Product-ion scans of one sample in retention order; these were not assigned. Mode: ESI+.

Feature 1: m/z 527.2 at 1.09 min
Vs (above 50% of base peak): [527.2]
S (20-50%): [365.1]
M (5-20%): [524.7, 524.2, 362.1, 347.1]
W (below 5%): [467.1, 435.6, 200.0, 185.0]

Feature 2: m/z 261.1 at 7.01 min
Vs (above 50% of base peak): [261.1]
M (5-20%): [259.1, 222.1, 201.0, 163.1, 161.5, 144.0, 129.3, 116.1, 109.9]

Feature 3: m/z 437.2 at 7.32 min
Vs (above 50% of base peak): [437.2]
M (5-20%): [391.7, 328.9, 320.9, 299.5, 282.6, 239.1, 161.8, 143.1, 81.3]

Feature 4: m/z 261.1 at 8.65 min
Vs (above 50% of base peak): [261.1]
M (5-20%): [214.1, 193.0, 191.0, 189.9, 160.1, 144.0, 128.0, 91.8, 60.2]

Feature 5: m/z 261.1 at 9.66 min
Vs (above 50% of base peak): [261.1]
M (5-20%): [259.1, 241.6, 230.1, 226.1, 220.1, 219.2, 216.0, 205.9, 190.1]

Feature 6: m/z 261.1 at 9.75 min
Vs (above 50% of base peak): [261.1]
M (5-20%): [241.1, 231.2, 179.1, 175.9, 169.6, 106.0, 87.6, 65.0, 56.0]

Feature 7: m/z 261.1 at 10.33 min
Vs (above 50% of base peak): [261.1]
M (5-20%): [223.9, 218.4, 204.5, 203.3, 181.5, 179.7, 132.3, 118.5, 108.2]

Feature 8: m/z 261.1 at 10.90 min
Vs (above 50% of base peak): [261.1]
M (5-20%): [245.1, 222.0, 208.8, 173.0, 170.6, 129.4, 123.1, 118.6, 85.1]

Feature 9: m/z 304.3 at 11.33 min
Vs (above 50% of base peak): [304.3]
M (5-20%): [256.3]
W (below 5%): [257.3, 243.9, 213.6, 189.6, 189.0, 151.6, 126.8, 118.4]

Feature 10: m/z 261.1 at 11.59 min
Vs (above 50% of base peak): [261.1]
M (5-20%): [261.1, 253.9, 245.7, 242.6, 223.1, 197.5, 105.8, 101.2, 55.9]

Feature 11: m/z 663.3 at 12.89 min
Vs (above 50% of base peak): [663.4]
M (5-20%): [642.0, 519.7, 501.3, 438.2, 437.2, 436.3, 365.1, 365.1, 300.3]

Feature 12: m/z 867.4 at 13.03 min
Vs (above 50% of base peak): [453.2]
S (20-50%): [454.2]
M (5-20%): [540.1, 455.9, 455.2, 455.2, 454.1, 454.0, 304.1, 205.7]

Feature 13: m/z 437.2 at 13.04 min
Vs (above 50% of base peak): [437.2]
S (20-50%): [299.3]
M (5-20%): [300.3]
W (below 5%): [417.2, 354.8, 310.1, 293.6, 268.3, 151.7, 109.0]

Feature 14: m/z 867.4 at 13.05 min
Vs (above 50% of base peak): [453.2]
S (20-50%): [454.2]
M (5-20%): [455.2]
W (below 5%): [456.2, 453.1, 437.2, 427.6, 287.5, 208.6, 46.3]

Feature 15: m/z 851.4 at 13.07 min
Vs (above 50% of base peak): [437.2]
M (5-20%): [598.4, 439.2, 438.2, 437.3]
W (below 5%): [440.2, 348.3, 308.6, 238.6, 178.1]

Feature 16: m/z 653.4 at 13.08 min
Vs (above 50% of base peak): [437.2]
S (20-50%): [438.2]
M (5-20%): [651.4, 515.3, 456.2, 439.2, 390.9, 358.9, 177.3]
W (below 5%): [286.5]

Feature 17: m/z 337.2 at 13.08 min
Vs (above 50% of base peak): [337.2]
M (5-20%): [337.1, 334.6, 314.9, 303.9, 239.2, 217.1, 172.9, 168.6, 122.1]

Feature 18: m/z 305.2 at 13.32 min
Vs (above 50% of base peak): [305.2]
M (5-20%): [302.9, 243.2, 239.2, 212.8, 197.9, 192.5, 147.9, 143.9, 80.1]

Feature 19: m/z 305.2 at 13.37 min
Vs (above 50% of base peak): [305.2]
M (5-20%): [283.0, 269.4, 245.9, 240.7, 239.2, 180.9, 177.8, 156.3, 107.5]

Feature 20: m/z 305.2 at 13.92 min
Vs (above 50% of base peak): [305.2]
M (5-20%): [303.1, 302.9, 172.5, 170.0, 160.0, 94.7, 76.4, 66.5, 58.2]

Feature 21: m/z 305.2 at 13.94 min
Vs (above 50% of base peak): [305.2]
S (20-50%): [303.1]
M (5-20%): [253.2, 217.9]
W (below 5%): [303.0, 262.9, 247.9, 161.1, 129.1, 120.9]

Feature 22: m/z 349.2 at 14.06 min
Vs (above 50% of base peak): [349.2]
M (5-20%): [349.1, 347.3, 347.2, 347.2, 347.2, 237.1, 233.4, 207.0, 152.0]

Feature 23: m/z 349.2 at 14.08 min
Vs (above 50% of base peak): [349.2]
M (5-20%): [347.1, 341.2, 301.4, 251.2, 248.1, 238.1, 137.1, 98.9, 88.5]

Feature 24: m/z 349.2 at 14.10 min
Vs (above 50% of base peak): [349.2]
M (5-20%): [309.5, 279.2, 266.9, 263.2, 252.2, 238.4, 233.9, 199.5, 123.0]

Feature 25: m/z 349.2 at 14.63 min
Vs (above 50% of base peak): [349.2]
M (5-20%): [347.2, 328.4, 322.6, 316.8, 310.7, 238.8, 151.1, 128.6, 119.0]

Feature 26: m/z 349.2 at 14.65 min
Vs (above 50% of base peak): [349.2]
M (5-20%): [347.2, 347.2, 324.1, 303.1, 258.3, 223.8, 214.1, 103.0, 100.0]

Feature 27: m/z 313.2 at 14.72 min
Vs (above 50% of base peak): [313.2]
M (5-20%): [278.8]
W (below 5%): [313.2, 310.4, 271.2, 221.9, 218.6, 189.0, 161.1, 131.2]

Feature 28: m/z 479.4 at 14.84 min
Vs (above 50% of base peak): [479.4]
M (5-20%): [477.4, 462.4, 461.4, 321.3]
W (below 5%): [419.0, 322.3, 273.1, 136.0, 118.2]

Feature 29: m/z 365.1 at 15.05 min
Vs (above 50% of base peak): [365.1]
M (5-20%): [362.2, 328.7, 272.5, 228.0, 227.0, 199.5, 188.1, 150.3, 76.6]

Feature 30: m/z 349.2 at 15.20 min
Vs (above 50% of base peak): [349.2]
M (5-20%): [249.2, 48.5]
W (below 5%): [349.3, 348.9, 242.9, 238.9, 153.2, 144.7, 127.0]

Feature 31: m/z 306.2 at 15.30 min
Vs (above 50% of base peak): [306.2]
S (20-50%): [299.8]
M (5-20%): [282.6, 254.5, 235.7, 165.9, 159.0, 149.0, 141.5, 70.3]

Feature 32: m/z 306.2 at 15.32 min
Vs (above 50% of base peak): [306.2, 149.0]
S (20-50%): [278.9, 260.1, 249.1, 239.2, 221.9, 216.2, 198.2, 159.1]

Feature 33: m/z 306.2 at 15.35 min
Vs (above 50% of base peak): [306.2, 149.0]
S (20-50%): [286.4, 263.9, 262.8, 254.1, 240.4, 202.1, 160.0, 145.1]

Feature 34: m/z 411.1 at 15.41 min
Vs (above 50% of base peak): [411.1]
W (below 5%): [391.2, 356.2, 315.2, 301.2, 273.5, 220.6, 171.1, 107.1, 105.0]

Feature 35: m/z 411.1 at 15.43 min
Vs (above 50% of base peak): [411.1]
W (below 5%): [410.9, 371.2, 365.2, 351.2, 349.1, 301.1, 280.6, 236.1, 183.8]

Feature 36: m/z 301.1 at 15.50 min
Vs (above 50% of base peak): [301.1]
M (5-20%): [299.1, 281.1]
W (below 5%): [285.0, 283.0, 282.1, 281.5, 267.0, 245.1, 70.3]

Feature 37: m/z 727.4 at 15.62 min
Vs (above 50% of base peak): [727.5]
M (5-20%): [723.5, 637.9, 337.1, 311.1, 307.3, 297.2, 255.0, 157.1, 133.4]

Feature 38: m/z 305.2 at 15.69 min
Vs (above 50% of base peak): [305.2]
M (5-20%): [149.0]
W (below 5%): [305.2, 304.9, 302.9, 292.2, 239.2, 180.9, 138.4, 80.2]

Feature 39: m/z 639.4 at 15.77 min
Vs (above 50% of base peak): [639.4]
M (5-20%): [527.6, 495.4, 428.0, 211.4]
W (below 5%): [603.4, 592.1, 381.2, 232.1, 135.1]

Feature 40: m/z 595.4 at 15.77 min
Vs (above 50% of base peak): [595.4]
M (5-20%): [593.3, 578.3, 556.9, 551.1, 469.2, 415.8, 331.2, 287.1, 205.1]

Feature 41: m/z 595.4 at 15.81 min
Vs (above 50% of base peak): [595.4]
M (5-20%): [502.8]
W (below 5%): [570.3, 499.3, 410.5, 375.2, 243.1, 185.1, 144.0, 139.0]

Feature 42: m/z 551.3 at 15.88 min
Vs (above 50% of base peak): [551.4]
M (5-20%): [549.5, 287.1]
W (below 5%): [547.4, 527.4, 455.3, 340.3, 337.1, 313.2, 57.0]

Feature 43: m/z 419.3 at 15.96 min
Vs (above 50% of base peak): [419.3]
M (5-20%): [395.1, 357.1, 343.0, 334.2, 310.3, 226.9, 222.1, 155.0, 145.5]

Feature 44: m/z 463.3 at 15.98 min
Vs (above 50% of base peak): [463.3]
M (5-20%): [271.0]
W (below 5%): [461.7, 452.6, 396.5, 377.2, 364.4, 294.9, 288.4, 285.4]

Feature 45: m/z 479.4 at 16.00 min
Vs (above 50% of base peak): [479.4]
S (20-50%): [461.4]
M (5-20%): [477.4, 462.4, 423.4, 321.3, 321.0, 319.3, 225.1, 125.1]

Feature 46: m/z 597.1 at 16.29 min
Vs (above 50% of base peak): [597.1]
M (5-20%): [594.2, 593.5, 430.9, 393.0, 321.1, 311.9, 227.0, 176.3, 47.5]

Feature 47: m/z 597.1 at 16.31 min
Vs (above 50% of base peak): [597.1]
M (5-20%): [595.4, 589.1, 547.3, 546.1, 460.2, 412.6, 256.2, 227.0, 184.9]

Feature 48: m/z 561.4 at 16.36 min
Vs (above 50% of base peak): [561.4]
M (5-20%): [559.1, 558.3, 555.4, 479.0, 472.5, 430.8, 357.2, 305.2, 217.1]

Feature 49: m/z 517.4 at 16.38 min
Vs (above 50% of base peak): [517.4]
M (5-20%): [517.3, 515.4, 513.1, 368.7, 321.2, 290.0, 172.3, 159.0, 155.1]

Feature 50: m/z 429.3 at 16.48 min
Vs (above 50% of base peak): [429.3]
M (5-20%): [429.3, 302.1, 301.2, 301.1, 299.8, 227.1, 226.9, 159.0, 127.2]

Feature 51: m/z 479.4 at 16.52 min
Vs (above 50% of base peak): [479.4, 461.4]
S (20-50%): [462.4, 125.1]
M (5-20%): [477.4, 477.3, 469.3, 423.4, 421.4, 167.1]

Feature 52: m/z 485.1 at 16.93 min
Vs (above 50% of base peak): [485.1]
M (5-20%): [482.3, 317.2, 295.8, 135.4, 60.9]
W (below 5%): [485.2, 482.4, 358.0, 225.1]

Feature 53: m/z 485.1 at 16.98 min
Vs (above 50% of base peak): [485.1]
W (below 5%): [485.3, 485.3, 485.2, 485.0, 483.4, 476.2, 319.8, 228.0, 120.9]

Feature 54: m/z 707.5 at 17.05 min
Vs (above 50% of base peak): [707.5]
M (5-20%): [705.5, 687.6, 670.9, 554.0, 430.9, 363.9, 311.3, 227.0, 221.5]

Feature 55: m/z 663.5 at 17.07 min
Vs (above 50% of base peak): [663.5]
M (5-20%): [592.8, 531.5, 528.9, 513.0, 348.6, 295.2, 237.2, 227.0, 90.2]

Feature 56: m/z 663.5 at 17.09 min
Vs (above 50% of base peak): [663.5]
M (5-20%): [661.4, 644.1, 525.5, 524.3, 523.5, 459.3, 362.4, 227.0, 161.0]

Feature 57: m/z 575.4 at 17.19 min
Vs (above 50% of base peak): [575.4]
M (5-20%): [572.5, 517.5, 506.9, 438.1, 374.9, 201.2, 188.3, 179.0, 130.3]

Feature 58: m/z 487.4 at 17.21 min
Vs (above 50% of base peak): [487.4]
M (5-20%): [485.3, 485.3, 453.3, 445.3, 361.1, 313.3, 227.0, 159.0, 98.1]

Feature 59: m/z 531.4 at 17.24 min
Vs (above 50% of base peak): [531.4]
M (5-20%): [531.2, 529.4, 500.3, 494.0, 489.3, 417.2, 370.6, 230.3, 227.0]

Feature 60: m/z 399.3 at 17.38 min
Vs (above 50% of base peak): [399.3]
M (5-20%): [397.3, 357.1, 343.2]
W (below 5%): [397.3, 397.2, 397.2, 350.1, 312.2, 163.0]

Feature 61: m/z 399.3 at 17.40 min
Vs (above 50% of base peak): [399.3]
W (below 5%): [399.7, 399.0, 309.0, 287.2, 283.3, 221.1, 145.5, 113.0, 58.3]

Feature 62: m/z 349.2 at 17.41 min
Vs (above 50% of base peak): [349.2]
M (5-20%): [349.2, 325.7, 315.7, 306.9, 164.6, 149.0, 145.1, 105.1, 60.8]

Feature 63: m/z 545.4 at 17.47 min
Vs (above 50% of base peak): [545.4]
M (5-20%): [545.6, 545.4, 489.9, 477.2, 463.0, 304.9, 266.0, 213.5, 180.8]

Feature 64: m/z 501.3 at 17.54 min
Vs (above 50% of base peak): [501.3]
S (20-50%): [227.0]
M (5-20%): [497.8, 427.3, 362.9, 226.7, 198.9, 159.0, 122.9, 111.1]

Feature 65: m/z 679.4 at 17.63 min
Vs (above 50% of base peak): [679.4]
M (5-20%): [677.6, 677.4, 624.9, 581.7, 527.8, 526.8, 156.1, 138.0, 65.9]

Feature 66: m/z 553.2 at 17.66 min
Vs (above 50% of base peak): [553.3]
S (20-50%): [299.3]
M (5-20%): [553.4, 551.7, 551.6, 550.3, 517.3, 482.3, 311.2, 71.2]

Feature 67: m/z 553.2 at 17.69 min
Vs (above 50% of base peak): [553.3]
M (5-20%): [551.6, 550.6, 490.4, 320.2, 311.3, 300.3, 299.3, 294.7, 122.1]

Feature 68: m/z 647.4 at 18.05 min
Vs (above 50% of base peak): [647.4]
M (5-20%): [601.4, 515.4, 435.3, 402.8, 361.2, 351.0, 292.2, 220.7, 134.0]

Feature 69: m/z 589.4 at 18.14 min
Vs (above 50% of base peak): [589.4]
M (5-20%): [586.7, 504.3, 486.4, 430.9, 419.3, 312.0, 276.8, 239.2, 217.1]

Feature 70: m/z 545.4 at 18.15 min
Vs (above 50% of base peak): [545.4]
M (5-20%): [543.4, 506.8, 502.4, 311.1, 304.9, 193.7, 159.6, 135.0, 135.0]

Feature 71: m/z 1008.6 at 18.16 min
Vs (above 50% of base peak): [1008.7]
S (20-50%): [427.3, 413.2, 213.2]
M (5-20%): [657.4, 360.2, 356.2, 338.2, 227.0, 199.2]

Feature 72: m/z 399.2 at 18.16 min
Vs (above 50% of base peak): [399.2]
M (5-20%): [399.3, 397.3, 346.8, 333.3, 301.1, 201.1, 150.1, 146.1, 114.5]

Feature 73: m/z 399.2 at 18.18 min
Vs (above 50% of base peak): [399.2]
M (5-20%): [399.3]
W (below 5%): [397.2, 397.1, 395.2, 393.2, 389.6, 305.7, 283.2, 252.2]

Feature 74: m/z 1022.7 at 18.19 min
Vs (above 50% of base peak): [1022.7]
S (20-50%): [685.5, 356.2, 338.2, 328.2, 245.2, 227.2]
M (5-20%): [556.4, 441.3, 329.2]

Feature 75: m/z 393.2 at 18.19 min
Vs (above 50% of base peak): [393.2]
M (5-20%): [391.3, 391.3, 391.2, 351.2, 266.0, 249.2, 246.4, 238.6, 134.6]

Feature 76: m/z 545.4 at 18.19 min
Vs (above 50% of base peak): [545.4]
M (5-20%): [545.3, 524.3, 476.3, 468.1, 304.9, 291.9, 253.1, 193.2, 166.1]

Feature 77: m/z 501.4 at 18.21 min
Vs (above 50% of base peak): [501.4]
S (20-50%): [226.9]
M (5-20%): [499.4, 489.0, 362.9, 337.5, 295.9, 183.1, 172.9, 124.1]

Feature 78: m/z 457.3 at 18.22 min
Vs (above 50% of base peak): [457.3]
S (20-50%): [455.3]
M (5-20%): [455.2, 443.2, 422.2, 414.3, 405.6, 314.3, 297.3, 277.2]

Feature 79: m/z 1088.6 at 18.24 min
Vs (above 50% of base peak): [1088.6]
S (20-50%): [1071.6]
M (5-20%): [1088.9, 1072.6, 1071.2, 1070.6, 1010.9, 560.5, 409.1, 226.9]

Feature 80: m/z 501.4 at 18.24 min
Vs (above 50% of base peak): [501.4]
M (5-20%): [501.3, 497.3, 467.4, 329.2, 297.1, 294.9, 221.0, 199.1, 81.6]

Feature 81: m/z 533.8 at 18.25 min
Vs (above 50% of base peak): [533.8]
M (5-20%): [531.4, 531.4, 509.4, 464.2, 401.3, 306.7, 277.2, 262.1, 141.2]

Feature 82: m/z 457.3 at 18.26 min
Vs (above 50% of base peak): [457.3]
M (5-20%): [455.3, 437.4, 417.1, 388.9, 325.3, 291.0, 278.6, 91.3]
W (below 5%): [273.0]

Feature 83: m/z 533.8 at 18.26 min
Vs (above 50% of base peak): [533.8]
M (5-20%): [533.5, 531.4, 392.2, 382.2, 371.1, 284.0, 234.2, 199.0, 75.3]

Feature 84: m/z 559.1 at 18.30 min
Vs (above 50% of base peak): [559.1]
S (20-50%): [559.4]
M (5-20%): [556.3]
W (below 5%): [559.2, 557.3, 557.0, 555.8, 555.8, 555.4, 526.4]

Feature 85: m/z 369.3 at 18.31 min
Vs (above 50% of base peak): [369.3]
M (5-20%): [355.1, 339.0, 299.1, 283.3, 267.0, 266.3, 265.0, 127.7, 125.1]

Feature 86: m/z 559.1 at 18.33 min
Vs (above 50% of base peak): [559.1]
M (5-20%): [559.4]
W (below 5%): [559.5, 557.4, 557.3, 555.8, 465.5, 373.1, 226.9, 223.1]

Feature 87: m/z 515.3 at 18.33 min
Vs (above 50% of base peak): [515.4]
M (5-20%): [513.4, 502.3, 469.4, 243.9, 227.0, 217.1, 211.1]
W (below 5%): [513.3, 193.1]

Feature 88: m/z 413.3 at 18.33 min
Vs (above 50% of base peak): [413.3]
M (5-20%): [411.3, 371.2, 344.0, 316.7, 300.3, 281.0, 271.0, 205.0, 151.2]

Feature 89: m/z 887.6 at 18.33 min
Vs (above 50% of base peak): [887.6]
S (20-50%): [645.3]
M (5-20%): [887.3, 884.6, 875.8, 750.8, 647.4, 271.0, 159.0, 94.8]

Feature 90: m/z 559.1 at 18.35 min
Vs (above 50% of base peak): [559.1]
S (20-50%): [559.4]
W (below 5%): [559.2, 557.6, 557.4, 555.3, 320.2, 186.1, 173.1, 133.1]

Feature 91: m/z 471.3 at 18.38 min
Vs (above 50% of base peak): [471.3]
M (5-20%): [468.5, 468.3, 451.3, 416.3, 355.1, 284.8, 130.0, 113.4, 64.6]

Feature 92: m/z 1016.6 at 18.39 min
Vs (above 50% of base peak): [1016.6]
S (20-50%): [1013.7, 227.0]
M (5-20%): [1016.7, 572.4, 565.4, 469.3, 441.3, 199.2, 159.0]

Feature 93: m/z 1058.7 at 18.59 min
Vs (above 50% of base peak): [1058.7]
M (5-20%): [1056.2, 1055.6, 1054.7, 1053.7, 1053.6, 1052.6, 731.3, 266.0, 223.8]

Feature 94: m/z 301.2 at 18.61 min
Vs (above 50% of base peak): [301.2]
S (20-50%): [301.1]
M (5-20%): [284.2, 283.2, 273.0, 226.5, 126.5, 97.6, 88.9, 84.9]

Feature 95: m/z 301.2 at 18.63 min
Vs (above 50% of base peak): [301.2]
M (5-20%): [301.1]
W (below 5%): [285.1, 258.9, 250.1, 228.2, 226.7, 202.7, 186.6, 163.0]

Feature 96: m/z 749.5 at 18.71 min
Vs (above 50% of base peak): [749.5]
M (5-20%): [636.3, 555.8, 436.4, 405.9, 353.9, 223.1, 217.1, 130.0, 81.4]

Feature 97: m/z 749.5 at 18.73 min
Vs (above 50% of base peak): [749.5]
M (5-20%): [729.7, 606.9, 543.9, 476.2, 455.3, 383.3, 227.0, 217.1, 198.0]

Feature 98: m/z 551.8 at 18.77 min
Vs (above 50% of base peak): [551.8]
S (20-50%): [549.3]
M (5-20%): [549.8, 549.4, 549.3, 548.8, 547.8, 523.7, 451.3, 224.3]

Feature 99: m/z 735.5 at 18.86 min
Vs (above 50% of base peak): [735.5]
M (5-20%): [735.7, 733.7, 658.9, 584.8, 565.4, 552.3, 247.2, 227.0, 164.0]

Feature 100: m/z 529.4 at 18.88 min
Vs (above 50% of base peak): [529.4]
M (5-20%): [529.5, 526.4, 526.3, 428.3, 363.6, 349.2, 241.1, 221.2, 45.1]

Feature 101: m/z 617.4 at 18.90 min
Vs (above 50% of base peak): [617.4]
S (20-50%): [615.1]
M (5-20%): [617.3, 617.1, 615.6, 615.5, 615.5, 615.0, 242.9, 217.1]

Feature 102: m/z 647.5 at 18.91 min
Vs (above 50% of base peak): [647.5]
M (5-20%): [645.4, 643.9, 552.7, 442.3, 441.0, 362.9, 323.4, 217.1, 173.1]

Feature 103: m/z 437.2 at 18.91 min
Vs (above 50% of base peak): [437.2]
S (20-50%): [437.4]
M (5-20%): [423.3, 369.2, 329.2, 208.2, 192.6, 135.0, 80.6, 49.0]

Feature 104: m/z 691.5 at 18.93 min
Vs (above 50% of base peak): [691.5]
M (5-20%): [689.5, 621.4, 544.8, 488.9, 336.9, 277.1, 218.9, 201.0, 91.0]

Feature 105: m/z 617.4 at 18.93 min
Vs (above 50% of base peak): [617.4]
S (20-50%): [615.1, 173.1]
M (5-20%): [617.1, 615.4, 613.9, 533.3, 416.9, 262.9, 217.1]

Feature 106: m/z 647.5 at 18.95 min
Vs (above 50% of base peak): [647.5]
M (5-20%): [647.5, 645.5, 630.6]
W (below 5%): [647.7, 639.8, 534.8, 332.9, 266.0, 177.1]

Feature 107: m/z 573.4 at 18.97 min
Vs (above 50% of base peak): [573.4]
M (5-20%): [573.5, 570.4, 504.3, 502.0, 441.3, 432.6, 424.9, 247.9, 129.0]

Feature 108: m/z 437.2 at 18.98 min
Vs (above 50% of base peak): [437.2]
S (20-50%): [414.4, 339.3]
M (5-20%): [437.4, 395.5, 371.2, 358.3, 315.2, 296.8, 288.2]

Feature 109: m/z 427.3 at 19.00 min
Vs (above 50% of base peak): [427.3]
S (20-50%): [227.0]
M (5-20%): [424.3, 386.2, 361.4, 310.8, 255.2, 173.4, 159.0, 130.2]

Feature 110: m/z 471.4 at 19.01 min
Vs (above 50% of base peak): [471.4]
M (5-20%): [469.4, 469.3, 405.4, 363.7, 333.8, 311.1, 266.0, 245.1, 204.2]

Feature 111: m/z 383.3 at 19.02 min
Vs (above 50% of base peak): [383.3]
M (5-20%): [370.2, 351.7, 318.3, 317.9, 306.6, 223.1, 161.9, 123.0, 53.6]

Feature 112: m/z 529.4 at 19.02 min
Vs (above 50% of base peak): [529.4]
M (5-20%): [529.2, 526.3, 503.3, 486.3, 460.3, 444.9, 420.9, 227.0, 133.0]

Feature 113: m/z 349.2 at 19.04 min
Vs (above 50% of base peak): [349.2]
W (below 5%): [349.0, 282.1, 269.6, 255.3, 242.4, 171.8, 167.4, 131.7, 94.5]

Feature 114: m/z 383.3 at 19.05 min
Vs (above 50% of base peak): [383.3]
M (5-20%): [355.5, 343.2, 324.3, 265.6, 252.3, 201.0, 165.4, 145.2, 137.1]

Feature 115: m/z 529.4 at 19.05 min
Vs (above 50% of base peak): [529.4]
M (5-20%): [529.3, 529.2, 526.8, 505.4, 326.0, 302.9, 131.9, 122.1, 71.2]

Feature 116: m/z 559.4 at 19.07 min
Vs (above 50% of base peak): [559.4]
S (20-50%): [559.5]
M (5-20%): [557.5, 227.0, 160.0]
W (below 5%): [557.3, 499.2, 433.3, 330.1, 172.2]

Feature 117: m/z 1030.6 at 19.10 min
Vs (above 50% of base peak): [1030.6]
S (20-50%): [1028.7, 441.3]
M (5-20%): [1030.9, 1026.8, 1025.7, 613.5, 408.3, 216.2, 135.3]

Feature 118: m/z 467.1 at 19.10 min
Vs (above 50% of base peak): [467.1]
M (5-20%): [464.3, 451.2, 450.4, 418.5, 361.2, 351.8, 304.6, 268.3, 255.1]

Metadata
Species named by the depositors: Microbial and fungal isolates from lichen
Mass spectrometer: maXis
Sample: material: agar culture extract
Study: Lichen isolates
MassIVE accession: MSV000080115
